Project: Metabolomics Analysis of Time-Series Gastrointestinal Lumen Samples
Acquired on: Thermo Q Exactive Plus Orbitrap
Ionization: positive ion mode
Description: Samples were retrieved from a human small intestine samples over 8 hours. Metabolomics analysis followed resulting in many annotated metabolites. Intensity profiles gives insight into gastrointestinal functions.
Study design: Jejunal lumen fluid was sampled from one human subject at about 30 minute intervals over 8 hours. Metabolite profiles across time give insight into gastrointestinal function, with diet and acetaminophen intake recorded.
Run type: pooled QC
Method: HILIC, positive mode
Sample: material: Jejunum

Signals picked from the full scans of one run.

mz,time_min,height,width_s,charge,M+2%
140.0686,7.72,6.8e5,12,-,-
223.1087,7.72,2.5e5,2,-,-
115.1233,7.75,1.9e6,25,-,-
102.1281,7.75,1.7e6,4,-,-
180.0498,7.75,1.1e6,8,1,-
88.1123,7.75,6.9e5,12,1,-
116.1073,7.76,1.6e6,18,1,-
117.1390,7.76,9.1e5,3,-,-
203.1397,7.76,7.2e5,11,-,-
158.0677,7.76,2.9e5,22,-,-
160.0973,7.76,1.2e6,3,1,-
226.0458,7.77,5.2e5,3,-,-
90.9769,7.78,1.2e6,1,-,-
215.1397,7.79,1.8e6,5,1,-
146.0928,7.79,7.3e5,3,-,-
64.0161,7.80,1.1e6,2,-,-
233.1504,7.80,4.2e5,11,1,-
214.1451,7.80,3.7e5,9,-,-
72.0810,7.82,1.6e6,3,-,-
122.1086,7.82,1.1e6,3,-,-
182.0818,7.82,1.4e6,11,-,-
260.1615,7.82,2.8e5,7,-,-
170.1008,7.83,1.7e6,6,1,-
189.1239,7.83,1.0e6,9,1,-
77.1092,7.83,8.0e5,4,-,-
160.0349,7.83,7.0e5,5,-,-
140.0686,7.83,6.3e5,10,-,-
167.0789,7.83,5.3e5,6,-,-
306.0760,7.83,4.9e5,10,-,-
104.0709,7.84,2.9e5,9,-,-
241.1554,7.85,7.4e5,18,1,-
266.1607,7.85,5.3e5,7,-,-
230.1587,7.85,2.8e5,7,-,-
184.0950,7.85,8.3e5,8,-,-
146.1180,7.85,7.8e5,6,-,-
127.1402,7.85,4.8e5,10,-,-
258.1322,7.85,2.3e5,8,-,-
185.1154,7.85,2.3e5,6,-,-
430.9150,7.86,2.1e6,10,1,-
566.8904,7.86,7.7e5,11,1,-
246.1457,7.86,3.7e5,7,-,-
273.0564,7.86,3.4e5,7,-,-
220.1678,7.86,2.9e5,6,-,-
75.1000,7.87,2.3e6,4,-,-
102.1280,7.87,2.0e6,3,-,-
294.9398,7.87,1.8e6,6,1,-
634.8781,7.87,7.0e5,10,-,-
218.1521,7.87,5.1e5,7,-,-
238.0885,7.87,2.3e5,5,-,-
362.9274,7.88,2.5e6,7,-,-
498.9026,7.88,1.2e6,11,1,-
271.0409,7.88,4.1e5,7,-,-
104.9926,7.88,2.8e5,6,-,-
118.0654,7.88,1.8e6,9,-,-
225.0353,7.88,9.4e5,7,1,-
702.8653,7.88,6.7e5,10,1,-
770.8532,7.88,4.7e5,10,-,-
214.0346,7.88,4.7e5,4,-,-
211.1059,7.88,4.3e5,8,-,-
173.0790,7.88,3.3e5,10,-,-
736.8581,7.88,2.7e5,4,-,-
804.8461,7.88,2.6e5,6,-,-
75.1000,7.89,2.0e6,1,-,-
838.8410,7.89,4.2e5,10,-,-
219.1345,7.90,7.5e5,8,1,-
64.0161,7.91,1.7e6,5,-,-
144.1023,7.91,2.5e5,4,-,-
100.1123,7.92,7.0e5,44,-,-
347.0960,7.92,5.9e5,14,-,-
387.1487,7.92,4.0e5,6,-,-
74.1082,7.93,4.2e5,8,-,-
298.0260,7.93,2.5e5,4,-,-
116.1073,7.94,2.1e6,3,-,-
77.0388,7.95,1.4e6,29,-,-
214.1502,7.95,4.2e5,2,-,-
233.0640,7.95,2.6e5,4,-,-
102.1280,7.96,2.4e6,16,1,-
88.0759,7.96,2.3e6,7,-,-
259.0934,7.96,6.6e5,2,-,-
98.0967,7.96,5.4e5,25,-,-
425.2519,7.96,4.0e5,5,-,-
118.1229,7.96,2.6e5,39,-,-
261.1453,7.97,7.7e5,3,-,-
112.0953,7.97,3.8e5,25,-,-
169.1705,7.97,3.6e5,85,-,-
117.1389,7.98,1.1e6,14,1,-
411.1485,7.98,8.5e5,2,-,-
214.0310,7.98,5.4e5,8,-,-
310.1771,7.98,3.7e5,6,-,-
437.1648,7.98,3.5e5,3,-,-
334.1984,7.98,3.2e5,3,-,-
243.1347,7.98,2.5e5,3,-,-
141.1390,7.99,1.8e6,15,-,-
479.1385,7.99,1.4e6,2,1,-
397.1328,7.99,1.0e6,2,-,-
134.1179,7.99,9.6e5,47,-,-
271.0409,7.99,3.1e5,3,-,-
97.0763,7.99,2.7e5,17,-,-
260.1520,7.99,2.2e5,39,-,-
383.1171,8.00,4.9e5,2,-,-
